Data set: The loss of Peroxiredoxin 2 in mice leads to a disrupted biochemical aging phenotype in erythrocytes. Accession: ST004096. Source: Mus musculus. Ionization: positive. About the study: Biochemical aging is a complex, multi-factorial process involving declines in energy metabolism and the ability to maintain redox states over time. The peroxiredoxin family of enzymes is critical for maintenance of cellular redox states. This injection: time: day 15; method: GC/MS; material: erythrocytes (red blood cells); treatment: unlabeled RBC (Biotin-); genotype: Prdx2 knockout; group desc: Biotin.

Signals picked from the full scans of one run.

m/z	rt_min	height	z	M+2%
75.0	3.96	6.7e5	-	-
129.1	3.96	3.1e5	1	-
73.0	4.08	1.5e7	1	6
147.1	4.08	1.1e7	1	9
262.2	4.08	1.7e6	-	-
266.1	4.08	1.0e6	1	10
131.0	4.08	8.4e5	-	-
263.2	4.08	6.6e5	-	-
221.2	4.08	5.9e5	-	-
158.1	4.08	5.0e5	-	-
168.1	4.08	4.8e5	1	21
76.1	4.08	3.9e5	-	-
71.1	4.08	3.6e5	-	-
264.2	4.08	3.6e5	-	-
77.0	4.08	2.5e6	1	4
174.1	4.08	2.4e6	1	9
72.1	4.08	2.3e6	-	-
151.1	4.08	2.2e6	1	9
100.1	4.08	1.1e6	1	12
145.9	4.08	8.4e5	-	-
59.1	4.08	5.2e5	1	13
133.1	4.08	4.7e5	1	-
173.4	4.08	4.6e5	-	-
144.9	4.08	4.2e5	-	-
150.0	4.08	3.4e5	-	-
117.1	4.08	3.3e5	-	-
207.1	4.15	9.8e5	1	12
86.2	4.22	1.1e6	1	-
72.4	4.28	3.8e5	-	-
207.1	4.31	8.8e5	-	-
174.1	4.34	1.8e6	1	6
130.1	4.34	1.5e6	-	-
72.1	4.34	7.9e5	-	-
100.1	4.34	4.0e5	-	-
189.1	4.34	3.3e5	-	-
73.0	4.36	3.5e7	1	10
147.1	4.36	2.6e7	1	7
117.0	4.36	1.8e7	1	5
191.2	4.36	4.8e6	1	9
190.1	4.36	3.8e6	-	-
66.1	4.36	2.9e6	-	-
116.2	4.36	1.8e6	-	-
133.1	4.36	1.7e6	1	9
145.8	4.36	1.5e6	-	-
59.1	4.36	1.4e6	-	-
131.0	4.36	1.3e6	-	-
58.1	4.36	8.9e5	-	-
88.1	4.36	8.5e5	-	-
219.2	4.36	7.9e5	-	-
146.2	4.36	7.3e5	-	-
55.1	4.36	6.8e5	-	-
115.1	4.36	6.2e5	-	-
71.2	4.36	6.0e5	-	-
101.0	4.36	4.7e5	-	-
102.1	4.36	4.6e5	-	-
61.1	4.36	4.4e5	1	13
132.2	4.36	4.4e5	-	-
52.1	4.36	4.1e5	-	-
57.1	4.36	4.0e5	-	-
87.1	4.36	3.9e5	-	-
66.9	4.36	3.6e5	-	-
129.0	4.36	3.3e5	-	-
221.2	4.42	4.1e5	1	6
206.7	4.43	3.3e5	-	-
192.2	4.46	3.9e5	-	-
73.0	4.47	3.7e6	-	-
103.1	4.47	4.3e5	1	21
72.2	4.47	3.2e5	-	-
75.0	4.50	6.8e5	-	-
147.1	4.61	3.9e6	-	-
148.1	4.61	7.9e5	-	-
217.2	4.61	6.1e5	1	5
146.2	4.61	5.2e5	-	-
66.3	4.61	4.2e5	-	-
149.1	4.61	3.1e5	1	-
74.1	4.62	3.3e5	-	-
143.1	4.69	2.8e6	1	7
75.0	4.69	1.0e6	-	-
188.1	4.69	7.1e5	1	-
70.1	4.69	5.4e5	-	-
56.1	4.69	4.2e5	-	-
203.3	4.69	3.3e5	1	-
142.4	4.70	4.1e5	-	-
59.1	4.70	3.8e5	-	-
85.1	4.73	6.4e6	-	-
198.1	4.73	6.3e6	1	3
127.0	4.73	1.4e6	1	-
130.2	4.73	9.5e5	-	-
255.3	4.73	5.6e5	1	9
196.8	4.73	5.5e5	-	-
71.6	4.73	3.9e5	-	-
86.1	4.73	5.0e7	1	-
73.0	4.73	2.4e7	1	5
77.0	4.73	6.8e6	1	3
58.1	4.73	4.4e6	-	-
56.1	4.73	3.6e6	-	-
57.1	4.73	2.6e6	-	-
72.0	4.73	2.5e6	-	-
70.1	4.73	2.2e6	-	-
120.0	4.73	1.3e6	1	7
69.1	4.73	1.3e6	-	-
71.1	4.73	9.8e5	-	-
84.2	4.73	9.8e5	-	-
170.1	4.73	8.5e5	1	4
76.0	4.73	7.0e5	-	-
59.1	4.73	6.6e5	1	20
197.3	4.73	6.4e5	-	-
55.1	4.73	5.5e5	-	-
129.7	4.73	4.9e5	-	-
113.1	4.73	4.6e5	-	-
142.9	4.73	3.4e5	-	-
54.1	4.73	3.3e5	-	-
63.0	4.73	3.2e5	-	-
131.1	4.73	3.0e5	-	-
115.2	4.75	6.3e5	-	-
190.2	4.75	5.0e5	-	-
116.1	4.75	8.9e6	1	3
147.1	4.75	2.0e6	1	-
100.1	4.75	3.5e5	-	-
170.2	4.77	4.1e5	-	-
67.1	4.86	7.3e5	1	-
55.1	4.86	6.8e5	-	-
82.1	4.86	5.9e5	-	-
81.1	4.86	4.5e5	-	-
59.1	4.86	3.0e5	-	-
72.3	4.88	4.8e5	-	-
143.1	4.89	1.9e6	-	-
75.0	4.89	8.7e5	-	-
144.2	4.89	3.7e5	-	-
70.1	4.89	4.4e5	-	-
72.1	4.89	4.2e5	-	-
188.2	4.89	3.5e5	-	-
102.1	4.92	4.8e6	1	4
73.0	4.92	4.5e6	1	-
147.1	4.92	2.0e6	1	9
146.5	4.92	4.8e5	-	-
188.2	5.01	4.5e5	1	-
174.1	5.01	4.4e5	1	-
74.1	5.01	3.2e5	-	-
72.4	5.02	6.0e5	-	-
130.1	5.02	5.9e5	-	-
158.2	5.08	5.1e5	1	-
147.1	5.11	1.2e6	1	12
191.2	5.13	4.2e5	-	-
72.4	5.31	4.0e5	-	-
147.1	5.32	1.4e6	-	-
91.1	5.32	3.5e6	-	-
92.1	5.32	2.2e6	1	2
148.2	5.32	1.2e6	1	-
65.1	5.32	4.3e5	-	-
105.1	5.32	3.8e5	-	-
187.9	5.32	3.6e5	-	-
78.1	5.32	3.1e5	-	-
77.0	5.33	6.1e5	-	-
241.0	5.39	5.6e5	1	11
221.1	5.42	1.9e6	1	7
147.1	5.42	1.4e6	1	8
72.2	5.42	5.3e5	-	-
225.1	5.42	5.2e5	1	19
248.1	5.42	4.9e5	-	-
336.2	5.42	4.7e5	1	17
73.0	5.43	5.0e6	1	10
151.1	5.43	3.1e5	-	-
71.1	5.45	7.2e5	-	-
56.1	5.45	6.7e5	-	-
99.1	5.45	5.6e5	-	-
70.1	5.45	5.5e5	-	-
84.1	5.45	4.5e5	1	-
126.1	5.46	1.4e6	1	3
221.2	5.56	2.3e6	1	11
248.1	5.56	6.3e5	-	-
73.0	5.57	4.6e6	1	9
225.1	5.57	1.3e6	1	11
147.1	5.57	1.2e6	1	11
72.1	5.57	5.8e5	-	-
77.1	5.57	5.0e5	-	-
205.2	5.57	3.4e5	-	-
220.1	5.57	3.1e5	-	-
192.1	5.63	3.9e5	-	-
73.0	5.64	3.4e6	1	-
147.1	5.64	1.7e6	1	12
72.2	5.64	5.2e5	-	-
151.1	5.64	4.4e5	1	7
77.0	5.64	4.2e5	-	-
100.1	5.70	1.1e6	1	-
144.2	5.73	3.3e5	-	-
211.0	5.79	4.8e5	1	10
174.2	5.82	8.2e5	1	5
72.5	5.85	3.7e5	-	-
147.1	5.99	1.9e6	1	10
189.2	5.99	8.1e5	1	-
171.1	5.99	4.1e5	1	28
146.3	5.99	5.3e5	-	-
170.2	6.14	4.4e5	-	-
282.1	6.19	4.9e5	-	-
299.1	6.19	1.9e8	1	12
314.1	6.19	2.2e7	1	13
283.1	6.19	1.1e7	1	14
296.7	6.19	3.6e6	-	-
313.3	6.19	2.9e6	-	-
